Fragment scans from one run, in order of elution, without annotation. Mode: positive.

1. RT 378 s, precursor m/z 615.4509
89.0615[5%] / 133.0869[5%] / 177.1130[2%] / 227.2014[100%] / 228.2046[15%] / 597.4210[17%] / 598.4240[6%] / 615.4498[18%]

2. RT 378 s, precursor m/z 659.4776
89.0616[5%] / 133.0870[6%] / 177.1131[2%] / 227.2014[100%] / 228.2048[15%] / 641.4471[11%] / 642.4498[5%] / 659.4768[17%]

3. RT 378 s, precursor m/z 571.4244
89.0615[3%] / 133.0869[5%] / 177.1122[2%] / 227.2014[100%] / 228.2052[15%] / 553.3954[15%] / 554.3982[5%] / 571.4236[9%]

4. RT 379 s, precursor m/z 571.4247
89.0616[3%] / 133.0874[4%] / 227.2015[100%] / 228.2048[16%] / 553.3953[16%] / 554.3989[6%] / 571.4246[10%]

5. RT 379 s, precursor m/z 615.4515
89.0616[4%] / 133.0873[5%] / 177.1121[2%] / 227.2012[100%] / 228.2048[15%] / 597.4215[14%] / 598.4244[5%] / 615.4503[16%]

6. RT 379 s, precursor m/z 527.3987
89.0619[2%] / 133.0865[3%] / 227.2016[100%] / 228.2048[16%] / 509.3689[16%] / 510.3719[5%] / 527.3975[5%]

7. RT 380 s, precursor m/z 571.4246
89.0625[3%] / 133.0872[4%] / 177.1123[2%] / 227.2014[100%] / 228.2044[15%] / 553.3950[17%] / 554.3981[6%] / 571.4248[10%]

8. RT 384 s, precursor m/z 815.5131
184.0720[3%] / 214.1191[1%] / 227.2017[1%] / 227.2222[1%] / 243.1513[1%] / 249.2202[1%] / 274.1339[2%] / 287.1507[1%] / 315.1845[2%] / 479.2537[1%] / 563.9469[1%] / 729.4003[3%] / 752.3889[3%] / 769.4031[2%] / 811.4103[7%] / 811.4788[4%] / 811.5558[5%] / 812.4158[6%] / 812.5209[1%] / 812.5624[5%] / 813.4402[2%] / 815.5126[100%]

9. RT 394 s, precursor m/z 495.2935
81.0324[11%] / 121.0500[10%] / 131.0724[14%] / 133.0871[23%] / 147.0460[10%] / 170.8402[11%] / 176.1381[16%] / 197.0409[11%] / 211.1397[12%] / 224.1695[12%] / 227.1988[10%] / 315.2297[15%] / 369.1716[11%] / 373.2612[15%] / 375.2527[39%] / 400.2475[12%] / 433.2501[22%] / 435.2691[60%] / 436.2680[17%] / 478.3264[15%] / 493.2838[22%] / 495.2969[100%]

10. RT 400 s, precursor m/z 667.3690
177.1143[5%] / 191.1775[4%] / 199.1710[5%] / 227.1990[4%] / 253.2143[7%] / 321.2397[4%] / 325.2756[17%] / 331.2385[5%] / 367.2625[16%] / 382.2525[4%] / 427.2785[8%] / 487.3011[6%] / 488.3060[8%] / 547.3252[25%] / 548.3246[7%] / 607.3493[18%] / 608.3485[12%] / 663.4122[5%] / 664.4310[8%] / 665.2851[4%] / 665.3878[22%] / 667.3683[100%]

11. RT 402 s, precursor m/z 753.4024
89.0613[8%] / 145.1031[7%] / 183.1417[9%] / 215.1682[8%] / 307.2600[16%] / 325.2729[20%] / 393.2837[7%] / 453.3000[11%] / 513.3062[6%] / 514.3217[7%] / 571.3380[9%] / 573.3331[12%] / 574.3510[7%] / 633.3616[29%] / 693.3791[41%] / 694.3887[16%] / 749.4572[77%] / 750.3197[8%] / 750.4693[84%] / 751.4831[28%] / 751.5206[24%] / 753.4062[100%]

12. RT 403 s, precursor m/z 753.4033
159.1180[8%] / 175.0963[5%] / 307.2593[13%] / 311.2903[6%] / 325.2768[6%] / 390.1637[5%] / 403.7012[5%] / 453.2960[15%] / 474.8166[4%] / 513.3166[22%] / 573.3441[14%] / 574.3427[8%] / 633.3613[16%] / 634.3552[4%] / 691.3436[5%] / 691.3774[4%] / 693.3809[29%] / 749.4651[81%] / 750.4658[72%] / 751.4413[26%] / 751.4822[32%] / 753.4036[100%]

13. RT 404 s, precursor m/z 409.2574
156.9987[2%] / 158.8054[2%] / 171.0037[3%] / 208.9861[3%] / 235.2392[4%] / 271.1540[2%] / 271.2648[4%] / 289.2134[4%] / 290.2545[3%] / 316.1816[3%] / 349.2375[21%] / 350.2417[6%] / 351.2884[3%] / 407.3505[3%] / 409.2592[100%]

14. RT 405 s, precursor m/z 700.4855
87.0456[25%] / 107.0772[5%] / 123.1164[6%] / 133.0947[6%] / 134.0901[6%] / 159.1014[6%] / 191.7674[8%] / 227.2013[100%] / 228.2043[32%] / 267.2352[7%] / 279.2259[6%] / 457.2964[5%] / 486.8410[7%] / 552.3833[5%] / 600.8685[6%] / 607.2566[6%] / 637.3447[6%] / 639.3519[9%] / 696.9200[7%] / 697.3752[42%] / 698.3856[16%] / 700.4885[97%]

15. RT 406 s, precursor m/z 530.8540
89.0610[4%] / 113.0776[4%] / 133.0864[8%] / 148.1152[4%] / 177.1147[4%] / 188.0857[4%] / 255.2331[100%] / 256.2375[17%] / 257.2388[4%] / 270.2115[4%] / 276.1520[6%] / 289.1682[4%] / 302.2069[5%] / 303.1030[7%] / 315.2145[11%] / 387.6871[4%] / 417.2493[4%] / 449.1423[4%] / 457.2807[6%] / 522.8369[6%] / 529.3043[34%] / 530.8600[7%]

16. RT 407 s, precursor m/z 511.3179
85.1020[2%] / 89.0619[6%] / 117.0937[3%] / 124.0840[2%] / 133.0872[5%] / 155.1014[2%] / 177.1148[4%] / 188.1084[2%] / 210.1159[2%] / 211.2075[3%] / 227.2003[36%] / 228.2063[5%] / 232.1337[2%] / 233.1696[3%] / 255.2324[49%] / 256.2328[11%] / 500.3243[5%] / 500.8317[3%] / 508.3021[2%] / 508.8402[4%] / 509.3377[2%] / 511.3181[100%]

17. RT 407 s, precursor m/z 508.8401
85.1033[3%] / 89.0617[5%] / 90.0627[3%] / 114.1375[3%] / 123.1207[2%] / 133.0884[9%] / 155.1040[3%] / 177.1104[3%] / 188.1063[3%] / 210.1172[3%] / 227.2007[58%] / 228.2017[3%] / 237.0061[3%] / 255.2316[100%] / 256.2350[15%] / 327.1998[2%] / 377.2183[3%] / 447.2704[3%] / 500.3176[3%] / 507.2821[8%] / 507.3257[4%] / 508.8407[4%]

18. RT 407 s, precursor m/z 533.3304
89.0642[6%] / 95.0896[4%] / 177.1149[6%] / 183.1384[4%] / 199.1324[4%] / 227.2021[7%] / 251.0455[4%] / 254.1376[8%] / 255.2334[52%] / 256.2367[14%] / 271.1910[4%] / 293.8339[4%] / 307.2628[5%] / 308.2659[4%] / 325.2755[7%] / 337.7235[4%] / 377.4598[4%] / 522.3524[4%] / 530.3294[10%] / 531.3513[20%] / 531.3867[40%] / 533.3285[100%]

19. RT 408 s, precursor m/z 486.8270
81.0722[3%] / 89.0612[6%] / 95.0857[3%] / 123.1156[2%] / 131.0716[2%] / 133.0873[7%] / 135.1188[2%] / 166.0912[4%] / 177.1153[6%] / 188.0997[3%] / 210.1209[2%] / 211.2061[6%] / 232.1389[2%] / 233.2233[2%] / 255.2321[100%] / 256.2339[25%] / 333.1941[2%] / 373.2101[3%] / 375.2000[2%] / 457.3022[3%] / 478.8148[2%] / 485.2744[11%]

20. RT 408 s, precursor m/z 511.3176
85.1042[3%] / 89.0622[6%] / 95.0880[5%] / 117.0934[9%] / 143.8288[3%] / 166.0925[3%] / 177.1145[3%] / 186.1247[3%] / 221.1449[3%] / 227.2021[89%] / 228.2025[9%] / 229.2077[3%] / 232.1306[4%] / 233.1887[3%] / 255.2320[47%] / 256.2367[9%] / 333.2830[3%] / 377.2143[5%] / 449.2749[3%] / 508.8436[5%] / 509.3406[8%] / 511.3173[100%]

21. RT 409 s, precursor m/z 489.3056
89.0616[7%] / 95.0885[1%] / 133.0902[4%] / 177.1197[2%] / 177.1642[2%] / 191.1786[2%] / 211.2066[4%] / 227.2093[5%] / 233.2290[2%] / 255.1711[1%] / 255.2322[48%] / 256.2322[10%] / 293.2567[2%] / 337.2268[2%] / 414.2496[1%] / 478.3180[4%] / 478.8196[3%] / 486.8257[2%] / 487.2618[2%] / 487.3190[5%] / 487.3658[13%] / 489.3052[100%]

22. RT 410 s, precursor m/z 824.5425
255.2320[2%] / 256.2364[3%] / 595.3290[3%] / 820.5922[2%] / 824.5438[100%]

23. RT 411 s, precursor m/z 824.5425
255.2341[3%] / 256.2368[2%] / 595.3326[2%] / 824.5431[100%]

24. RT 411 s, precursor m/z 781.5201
779.5131[100%] / 781.5191[11%]

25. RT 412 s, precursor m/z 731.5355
89.0613[7%] / 133.0867[6%] / 177.1129[3%] / 255.2329[100%] / 256.2362[19%] / 507.2760[3%] / 713.5043[11%] / 714.5093[4%] / 731.5355[33%]

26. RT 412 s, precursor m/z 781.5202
779.5130[100%] / 781.5191[11%]

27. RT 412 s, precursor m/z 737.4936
735.4867[100%] / 737.4927[11%]

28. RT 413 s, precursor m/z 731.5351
89.0616[5%] / 133.0868[7%] / 177.1138[3%] / 255.2326[100%] / 256.2361[17%] / 507.2802[3%] / 713.5046[12%] / 714.5090[5%] / 731.5352[35%]

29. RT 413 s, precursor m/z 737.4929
735.4868[100%] / 737.4929[10%]

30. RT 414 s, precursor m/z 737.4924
735.4863[100%] / 737.4945[10%]

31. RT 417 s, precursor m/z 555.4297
89.0615[2%] / 133.0873[3%] / 255.2327[100%] / 256.2361[17%] / 537.4003[16%] / 538.4014[5%] / 555.4294[7%]

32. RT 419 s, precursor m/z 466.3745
255.2332[100%] / 256.2354[16%] / 449.3498[11%] / 450.3521[3%] / 466.3723[4%]

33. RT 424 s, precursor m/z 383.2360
97.1098[24%] / 145.0622[32%] / 188.9019[49%] / 232.9654[38%] / 258.0011[42%] / 263.2129[45%] / 291.2341[38%] / 317.0696[29%] / 336.8374[45%] / 367.3370[29%] / 381.1815[39%] / 381.2627[100%]

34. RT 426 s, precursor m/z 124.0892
123.0369[2%] / 123.0925[17%] / 124.0396[4%] / 124.0880[100%]

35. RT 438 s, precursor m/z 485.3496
86.0989[8%] / 97.1032[10%] / 121.1033[7%] / 124.0817[14%] / 133.0921[9%] / 184.1160[6%] / 200.1299[7%] / 249.2628[5%] / 269.1649[13%] / 450.3355[5%] / 479.1967[6%] / 482.3936[9%] / 483.1454[9%] / 483.3167[21%] / 483.3687[6%] / 485.3477[100%]

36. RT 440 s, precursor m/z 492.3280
83.0898[4%] / 89.0628[11%] / 95.0843[4%] / 133.0894[14%] / 177.1096[6%] / 187.1575[3%] / 239.2320[7%] / 255.2341[5%] / 276.2776[3%] / 283.2643[100%] / 284.2653[23%] / 299.1738[3%] / 333.2012[3%] / 355.2520[6%] / 356.2659[4%] / 377.2116[6%] / 400.3591[3%] / 435.3230[4%] / 475.3664[3%] / 489.3108[4%] / 489.3418[3%] / 490.3977[3%]

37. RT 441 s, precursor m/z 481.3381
89.0621[26%] / 101.0617[3%] / 102.0691[3%] / 111.1207[3%] / 123.1177[2%] / 124.0837[3%] / 133.0870[24%] / 146.0888[2%] / 155.1019[4%] / 177.1133[12%] / 178.1217[7%] / 199.1688[2%] / 221.1389[4%] / 239.2265[3%] / 243.1538[6%] / 283.1786[3%] / 283.2206[3%] / 283.2629[100%] / 284.2676[28%] / 285.2682[6%] / 353.2184[4%] / 479.3333[6%]

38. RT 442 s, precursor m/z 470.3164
83.0906[6%] / 85.1032[10%] / 87.0456[7%] / 89.0637[17%] / 95.0904[7%] / 98.0354[6%] / 100.1238[6%] / 109.1021[16%] / 123.1197[6%] / 125.1377[8%] / 133.0890[18%] / 177.1078[7%] / 188.0984[6%] / 234.2319[6%] / 239.2360[14%] / 251.2100[7%] / 283.2641[100%] / 284.2709[23%] / 327.2973[6%] / 333.1933[11%] / 351.1689[6%] / 470.3116[18%]

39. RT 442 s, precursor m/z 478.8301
83.0875[3%] / 85.1049[4%] / 89.0629[15%] / 131.0728[2%] / 133.0872[12%] / 151.0190[2%] / 177.1177[5%] / 221.1391[3%] / 222.1440[3%] / 239.2429[4%] / 243.1569[3%] / 283.2632[100%] / 284.2676[16%] / 285.2705[3%] / 333.1875[2%] / 415.2470[2%] / 459.2668[3%] / 470.3156[5%]

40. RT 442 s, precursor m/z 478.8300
87.0480[5%] / 89.0620[21%] / 102.0707[3%] / 133.0864[14%] / 142.0205[2%] / 166.0920[4%] / 177.1119[8%] / 199.1254[4%] / 232.1300[4%] / 239.2358[5%] / 240.2351[3%] / 283.2631[100%] / 284.2662[14%] / 299.2829[2%] / 351.2035[3%] / 391.7202[3%] / 423.9026[3%] / 437.2524[2%] / 470.3192[4%] / 470.8275[3%] / 472.3038[3%] / 475.7602[3%]

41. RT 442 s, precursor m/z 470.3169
85.1035[4%] / 95.0876[7%] / 97.1057[8%] / 109.1041[6%] / 124.1210[4%] / 133.0862[9%] / 133.1075[4%] / 139.1197[5%] / 144.0778[6%] / 177.1102[5%] / 178.1177[4%] / 188.1059[4%] / 227.0967[4%] / 227.9152[4%] / 239.2380[11%] / 283.2642[100%] / 284.2686[25%] / 307.7077[4%] / 421.2328[9%] / 467.3697[5%] / 468.3077[4%] / 470.3238[10%]

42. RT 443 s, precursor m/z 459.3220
85.1068[3%] / 87.0449[4%] / 88.9121[3%] / 89.0616[27%] / 102.0675[3%] / 111.0742[3%] / 118.0885[3%] / 128.0539[3%] / 131.0716[4%] / 133.0868[25%] / 134.0868[4%] / 154.0386[3%] / 155.1026[4%] / 164.1165[3%] / 177.1122[16%] / 221.1364[5%] / 223.1561[3%] / 270.2387[3%] / 283.2635[100%] / 284.2664[23%] / 421.2223[3%] / 457.3391[10%]

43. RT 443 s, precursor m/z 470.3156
79.0545[3%] / 87.0462[7%] / 89.0617[10%] / 95.0886[7%] / 127.1092[4%] / 166.0891[4%] / 188.0990[4%] / 221.1411[4%] / 232.1124[3%] / 283.2648[100%] / 284.2677[20%] / 285.2654[5%] / 351.2500[5%] / 372.3164[4%] / 377.2216[4%] / 389.7020[3%] / 441.2778[5%] / 459.8683[5%] / 467.2518[5%] / 467.3804[5%] / 468.3136[3%] / 470.3133[9%]

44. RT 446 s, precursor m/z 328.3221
81.0721[9%] / 109.1016[5%] / 119.0819[7%] / 151.0732[6%] / 207.1186[10%] / 227.0851[6%] / 271.1532[5%] / 283.2534[9%] / 286.3094[6%] / 304.1796[6%] / 309.1953[9%] / 310.3115[13%] / 310.9261[5%] / 311.2663[7%] / 311.3008[15%] / 326.3800[9%] / 328.3256[100%]

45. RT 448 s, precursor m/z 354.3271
79.0226[10%] / 83.0842[8%] / 85.0473[7%] / 93.0729[7%] / 95.0195[10%] / 97.1036[9%] / 99.0643[14%] / 107.0546[14%] / 135.0854[17%] / 147.0815[7%] / 175.1541[6%] / 235.2485[5%] / 295.2878[6%] / 301.2657[8%] / 313.1927[8%] / 313.2928[22%] / 314.3029[19%] / 319.2954[5%] / 331.3088[100%] / 332.3057[19%] / 334.2212[7%] / 349.3160[11%]

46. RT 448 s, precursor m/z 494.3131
86.0980[9%] / 87.0524[9%] / 89.0619[27%] / 90.0688[13%] / 121.1037[11%] / 124.0797[21%] / 133.0880[10%] / 155.0988[9%] / 177.1143[20%] / 221.1431[12%] / 232.1313[13%] / 249.1915[10%] / 255.2352[25%] / 283.2654[31%] / 284.2689[16%] / 286.1664[9%] / 309.2765[63%] / 310.2767[14%] / 371.1621[10%] / 449.8138[10%] / 475.3400[15%] / 494.3144[100%]

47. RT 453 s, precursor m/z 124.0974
83.0606[100%]

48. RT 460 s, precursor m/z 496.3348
84.0924[6%] / 126.0996[6%] / 131.0832[6%] / 133.0868[8%] / 139.1577[6%] / 155.1023[10%] / 166.0938[6%] / 256.2351[7%] / 265.1823[7%] / 283.2631[25%] / 331.1801[6%] / 373.2148[9%] / 435.3342[6%] / 435.8200[7%] / 437.2387[8%] / 437.3021[7%] / 477.2790[7%] / 477.3370[10%] / 477.3757[9%] / 485.3387[12%] / 494.5657[18%] / 496.3342[100%]

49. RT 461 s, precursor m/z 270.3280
85.1017[100%] / 122.1061[30%] / 149.0781[32%] / 185.0581[23%] / 218.8717[44%] / 228.0057[22%] / 230.2508[42%] / 268.2516[31%]

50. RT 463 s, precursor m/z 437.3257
75.9674[3%] / 81.0727[3%] / 85.1034[2%] / 95.0869[2%] / 98.9861[32%] / 100.9845[2%] / 109.0998[2%] / 199.0111[2%] / 199.1271[2%] / 229.1562[2%] / 265.2512[2%] / 277.2214[3%] / 301.2945[2%] / 305.2395[2%] / 319.1624[2%] / 354.6582[2%] / 375.2855[2%] / 407.2496[2%] / 427.8242[3%] / 435.3060[4%] / 435.3537[3%] / 437.3251[100%]

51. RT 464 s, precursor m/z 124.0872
79.0573[2%] / 83.0621[4%] / 84.0551[1%] / 107.0508[1%] / 124.0883[100%]

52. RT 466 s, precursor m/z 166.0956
83.0604[15%] / 107.0631[6%] / 108.0435[3%] / 124.0877[100%] / 125.0818[9%] / 125.1001[8%] / 148.0879[12%] / 149.0851[8%] / 150.0805[6%] / 152.9627[4%] / 166.0986[99%]

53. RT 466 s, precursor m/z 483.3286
86.0616[4%] / 99.1197[4%] / 133.0873[3%] / 150.1055[3%] / 186.8832[2%] / 197.0864[5%] / 232.1310[5%] / 284.8238[3%] / 293.1441[3%] / 325.2824[3%] / 391.1479[3%] / 404.1539[4%] / 424.1901[3%] / 425.3358[4%] / 435.3730[3%] / 437.3484[3%] / 441.3158[3%] / 463.2992[5%] / 480.9467[3%] / 481.2629[3%] / 481.3487[100%] / 483.3283[50%]

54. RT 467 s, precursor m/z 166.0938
83.0663[5%] / 93.0721[4%] / 123.0793[5%] / 124.0880[100%] / 125.0691[16%] / 126.0704[7%] / 148.0876[5%]

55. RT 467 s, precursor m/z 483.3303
119.0827[6%] / 153.1300[6%] / 159.1203[7%] / 178.1328[9%] / 179.1756[7%] / 197.9902[9%] / 223.1147[8%] / 237.2116[10%] / 240.8775[6%] / 297.1680[5%] / 313.2677[9%] / 327.8626[12%] / 361.2674[5%] / 368.7520[13%] / 469.4014[7%] / 481.3485[100%] / 481.4811[7%] / 483.3350[61%]

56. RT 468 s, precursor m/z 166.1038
83.0624[9%] / 84.0457[22%] / 84.0656[9%] / 123.0925[14%] / 124.0868[100%] / 125.0755[22%] / 150.0661[11%]

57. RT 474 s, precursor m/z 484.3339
79.0570[7%] / 87.0513[16%] / 97.1032[14%] / 133.0894[16%] / 140.9587[8%] / 144.0777[6%] / 164.9909[7%] / 175.1354[6%] / 214.1590[6%] / 230.7587[6%] / 242.2574[7%] / 254.1469[9%] / 267.2638[12%] / 311.2957[100%] / 312.3011[21%] / 351.2123[8%] / 352.2102[9%] / 436.2908[7%] / 471.3051[6%] / 481.2661[8%] / 482.3057[6%] / 482.3697[9%]

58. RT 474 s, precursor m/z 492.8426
89.0620[18%] / 95.0869[7%] / 109.1061[3%] / 131.0711[2%] / 133.0883[22%] / 143.1060[2%] / 146.0949[2%] / 155.0985[3%] / 177.1143[8%] / 199.1255[5%] / 210.1190[2%] / 221.1416[3%] / 284.1493[2%] / 297.2766[4%] / 309.1880[2%] / 311.2949[100%] / 312.2997[11%] / 385.2147[2%] / 421.2493[2%] / 433.3342[2%] / 490.3326[5%] / 491.1903[2%]

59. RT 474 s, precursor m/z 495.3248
89.0621[10%] / 90.0648[1%] / 131.0753[1%] / 133.0863[17%] / 155.1013[2%] / 177.0891[1%] / 177.1130[7%] / 199.1277[3%] / 221.1391[2%] / 265.1698[1%] / 267.2686[3%] / 311.2946[44%] / 312.2533[1%] / 312.2989[7%] / 313.2982[2%] / 495.3229[100%]

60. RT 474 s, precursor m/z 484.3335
89.0636[7%] / 95.0914[6%] / 97.1031[4%] / 99.0435[5%] / 117.0921[11%] / 124.1202[5%] / 133.0834[4%] / 166.0939[4%] / 175.1000[4%] / 185.1317[4%] / 188.1068[5%] / 217.1047[5%] / 242.1244[5%] / 267.2709[12%] / 306.2603[6%] / 311.2965[100%] / 312.2968[16%] / 313.2943[8%] / 319.0053[6%] / 397.2418[4%] / 481.2552[5%] / 481.3502[7%]

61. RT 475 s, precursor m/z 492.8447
83.0876[5%] / 85.1044[2%] / 87.0463[3%] / 89.0631[20%] / 95.0877[4%] / 109.1031[3%] / 115.1118[4%] / 133.0856[16%] / 168.1086[3%] / 177.1124[8%] / 188.0967[3%] / 208.0211[3%] / 210.1181[6%] / 221.1344[5%] / 267.2708[7%] / 311.2554[5%] / 311.2957[100%] / 312.2941[27%] / 354.1927[2%] / 365.2828[3%] / 366.2761[2%] / 433.3298[2%]

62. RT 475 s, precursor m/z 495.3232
85.1028[3%] / 89.0623[4%] / 90.0647[2%] / 98.9845[3%] / 124.0837[1%] / 133.0871[6%] / 175.1036[1%] / 177.1131[1%] / 199.1252[1%] / 219.1253[1%] / 248.2489[1%] / 264.2021[1%] / 267.2668[2%] / 311.2959[26%] / 312.2983[7%] / 313.3024[3%] / 321.7433[1%] / 356.3256[2%] / 484.2927[1%] / 489.5996[1%] / 492.8529[1%] / 495.3239[100%]

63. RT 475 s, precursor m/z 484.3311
85.1015[3%] / 89.0609[8%] / 95.0860[6%] / 131.0713[3%] / 134.0891[4%] / 138.1328[4%] / 143.0872[3%] / 144.0780[5%] / 173.1527[3%] / 177.1144[5%] / 177.2308[4%] / 188.1185[4%] / 210.1181[6%] / 231.1821[5%] / 267.2748[6%] / 311.2954[100%] / 312.2959[17%] / 322.2253[5%] / 421.2407[5%] / 481.2709[8%] / 481.3572[4%] / 482.3664[3%]

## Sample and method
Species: Homo sapiens
Acquired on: maXis impact HD
Material: stool (fecal swab)
Extract: 90% ethanol-water
Method: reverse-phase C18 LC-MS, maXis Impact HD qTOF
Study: American Gut Phase 1 - Metabolomics
Keywords: human, stool, fecal, metabolome
Accession: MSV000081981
